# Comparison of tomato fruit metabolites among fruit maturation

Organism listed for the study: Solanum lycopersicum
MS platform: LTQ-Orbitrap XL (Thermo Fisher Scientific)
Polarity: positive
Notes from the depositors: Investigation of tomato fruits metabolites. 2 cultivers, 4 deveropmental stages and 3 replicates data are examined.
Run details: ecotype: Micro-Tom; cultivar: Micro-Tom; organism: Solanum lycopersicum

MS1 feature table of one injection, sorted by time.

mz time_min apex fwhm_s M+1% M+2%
382.207 10.99 6.6e4 15 - -
359.131 10.99 4.2e4 15 - -
549.254 11.03 1.2e5 13 28 -
387.201 11.03 8.4e4 13 24 -
380.191 11.06 5.7e4 17 - -
406.171 11.06 4.6e4 11 - -
374.145 11.09 2.3e5 15 19 -
201.008 11.09 2.1e5 205 - -
282.097 11.09 4.8e4 17 - -
141.959 11.12 1.4e5 215 - -
235.185 11.12 7.0e4 19 - -
432.186 11.12 6.0e4 12 - -
441.175 11.12 5.1e4 11 53 -
195.088 11.15 2.9e5 70 - -
387.128 11.15 8.0e4 12 - -
145.050 11.18 2.7e5 63 - -
207.065 11.18 7.0e4 14 - -
502.239 11.22 2.0e5 14 26 -
406.243 11.22 4.6e4 25 - -
232.191 11.22 4.5e4 14 - -
276.217 11.25 1.6e5 17 15 -
235.176 11.25 4.9e4 44 - -
179.070 11.28 6.7e4 19 - -
199.140 11.28 4.0e4 16 - -
362.181 11.31 9.9e4 12 20 -
277.166 11.31 9.7e4 14 15 -
235.176 11.31 5.3e4 23 - -
456.136 11.31 4.5e4 16 - -
407.690 11.35 4.9e4 11 30 -
113.964 11.35 3.8e4 289 - -
160.141 11.37 3.5e5 5 - -
276.180 11.40 3.3e5 13 10 -
428.155 11.40 4.4e4 15 - -
327.481 11.40 4.1e4 7 - -
556.148 11.42 1.2e5 14 22 -
390.741 11.42 7.0e4 11 - -
327.488 11.42 4.9e4 11 - -
199.142 11.42 4.8e4 24 - -
597.181 11.44 1.9e5 14 28 -
279.243 11.44 6.9e4 12 24 -
112.112 11.44 5.4e4 14 - -
354.325 11.44 5.2e4 14 - -
169.153 11.44 4.4e4 14 - -
129.139 11.46 2.5e5 14 11 -
177.666 11.46 8.9e4 14 - -
652.273 11.46 4.5e4 12 - -
133.101 11.46 4.4e4 12 - -
374.144 11.48 2.6e5 14 19 -
442.192 11.48 1.6e5 14 15 -
379.100 11.48 4.7e4 17 - -
384.223 11.48 4.5e4 10 - -
475.211 11.48 3.8e4 11 - -
407.155 11.50 1.3e5 12 25 -
822.303 11.50 9.2e4 11 44 -
367.196 11.50 8.0e4 11 22 -
371.254 11.50 4.7e4 8 - -
207.138 11.53 2.4e5 6 - -
394.243 11.53 1.5e5 11 17 -
389.155 11.53 9.1e4 13 22 -
187.133 11.53 8.8e4 10 - -
210.076 11.53 5.6e4 10 - -
476.140 11.55 8.5e4 13 - -
202.090 11.58 3.8e4 34 - -
353.171 11.60 2.3e5 11 - -
422.202 11.60 4.7e4 15 - -
199.136 11.60 4.3e4 8 - -
442.228 11.63 5.0e4 11 - -
199.140 11.65 4.6e4 18 - -
905.256 11.65 4.3e4 11 - -
355.343 11.68 3.7e5 15 24 -
169.662 11.68 3.7e5 15 22 -
274.201 11.68 2.2e5 14 12 -
432.259 11.68 1.4e5 16 25 -
161.149 11.68 1.3e5 13 26 -
506.187 11.68 5.1e4 12 - -
149.096 11.68 4.2e4 13 - -
163.039 11.71 2.0e5 15 8 -
369.191 11.71 2.0e5 12 19 -
307.165 11.71 1.7e5 13 18 -
295.102 11.71 9.0e4 12 - -
251.149 11.71 5.5e4 12 - -
383.191 11.71 4.6e4 12 - -
389.181 11.74 3.7e5 13 18 -
209.117 11.74 9.1e4 21 - -
411.162 11.74 7.2e4 12 - -
434.238 11.76 9.3e4 22 24 -
235.184 11.76 6.7e4 12 - -
443.100 11.76 4.4e4 15 - -
191.107 11.76 4.2e4 13 - -
187.123 11.79 1.3e5 15 15 -
178.171 11.79 5.0e4 19 - -
544.203 11.79 4.8e4 14 - -
354.176 11.79 4.8e4 14 - -
225.112 11.79 4.6e4 24 - -
327.466 11.79 4.3e4 21 - -
340.160 11.82 2.0e5 14 13 -
160.141 11.82 1.8e5 12 - -
392.191 11.82 9.5e4 12 - -
408.223 11.82 7.9e4 12 - -
341.138 11.82 6.7e4 14 - -
246.170 11.82 6.5e4 26 - -
199.143 11.82 4.3e4 28 - -
556.239 11.85 1.3e5 14 25 -
213.112 11.85 6.8e4 17 - -
464.213 11.88 5.0e4 10 - -
474.260 11.91 1.1e5 12 25 -
266.123 11.91 4.0e4 14 - -
189.127 11.94 3.6e5 10 14 -
382.207 11.94 1.3e5 12 - -
232.191 11.97 3.3e5 11 13 -
185.117 11.97 5.8e4 16 - -
276.217 12.00 1.8e5 23 20 -
235.176 12.03 4.7e4 33 - -
419.191 12.03 4.4e4 11 - -
440.149 12.03 4.4e4 13 - -
487.192 12.06 1.9e5 11 25 -
437.202 12.06 1.1e5 11 24 -
504.219 12.06 8.9e4 11 23 -
325.139 12.06 7.2e4 11 - -
454.228 12.06 5.6e4 11 - -
153.127 12.06 5.4e4 20 - -
627.156 12.06 5.2e4 11 - -
852.313 12.12 3.9e4 9 - -
387.128 12.15 1.8e5 15 19 -
596.255 12.15 5.0e4 9 - -
388.254 12.15 4.9e4 20 - -
404.155 12.18 1.3e5 15 18 -
207.065 12.18 1.0e5 15 - -
230.175 12.18 6.5e4 11 - -
499.145 12.18 4.3e4 11 - -
406.243 12.21 1.0e5 15 20 -
356.191 12.21 9.6e4 13 14 -
209.154 12.21 9.2e4 11 - -
524.234 12.21 6.8e4 11 - -
475.211 12.21 4.1e4 23 - -
337.187 12.24 1.0e5 13 - -
584.255 12.24 6.6e4 11 - -
320.243 12.24 6.5e4 15 - -
806.308 12.24 4.4e4 11 - -
400.218 12.27 6.9e4 11 19 -
193.086 12.27 3.9e4 21 - -
556.148 12.31 1.1e5 28 34 -
306.191 12.31 5.6e4 546 - -
816.350 12.37 9.6e4 12 36 -
638.229 12.40 1.9e5 15 28 -
523.202 12.40 7.8e4 11 - -
361.149 12.43 2.9e5 13 13 -
420.186 12.43 1.2e5 13 21 -
199.096 12.43 4.7e4 17 - -
264.147 12.46 3.4e5 12 26 -
274.201 12.46 1.0e5 16 15 -
527.286 12.46 5.8e4 11 39 -
507.171 12.49 4.2e4 11 - -
340.197 12.52 5.8e4 18 - -
130.526 12.52 4.9e4 16 - -
177.055 12.55 6.5e4 12 - -
635.248 12.55 5.9e4 10 - -
675.782 12.55 5.5e4 10 59 -
889.261 12.55 3.9e4 10 - -
307.183 12.58 4.3e4 10 - -
308.173 12.58 4.2e4 10 - -
145.050 12.61 3.7e5 89 - -
628.245 12.61 7.8e4 14 27 -
596.218 12.64 3.8e5 12 24 5
384.223 12.64 1.4e5 12 20 -
336.155 12.64 1.3e5 12 37 -
205.143 12.64 7.1e4 12 - -
445.134 12.64 4.8e4 14 - -
640.245 12.64 4.8e4 12 - -
367.196 12.64 4.7e4 12 - -
203.128 12.64 4.0e4 12 - -
229.143 12.66 2.6e5 25 14 -
211.133 12.66 1.1e5 29 - -
382.207 12.66 8.9e4 12 - -
391.196 12.66 7.5e4 19 19 -
373.113 12.66 7.0e4 14 - -
582.276 12.66 6.4e4 20 37 -
390.139 12.66 5.9e4 12 - -
326.181 12.66 4.7e4 18 - -
671.304 12.66 3.8e4 11 - -
476.176 12.73 5.6e4 13 - -
526.249 12.73 4.5e4 28 - -
516.229 12.76 4.1e4 11 - -
295.102 12.79 3.4e5 11 11 -
153.055 12.79 1.9e5 11 - -
442.192 12.79 1.5e5 11 21 -
492.207 12.79 1.0e5 13 22 -
285.097 12.79 1.0e5 11 12 -
484.200 12.79 9.0e4 11 23 -
469.131 12.79 8.3e4 13 21 -
447.150 12.79 7.1e4 11 - -
407.155 12.79 5.5e4 13 - -
199.144 12.79 4.7e4 61 - -
556.148 12.82 1.9e5 11 27 -
337.176 12.82 8.9e4 13 - -
124.015 12.82 4.7e4 424 - -
702.297 12.82 3.8e4 11 - -
252.087 12.85 1.2e5 16 - -
512.270 12.88 4.4e4 11 - -
525.218 12.91 1.6e5 11 21 -
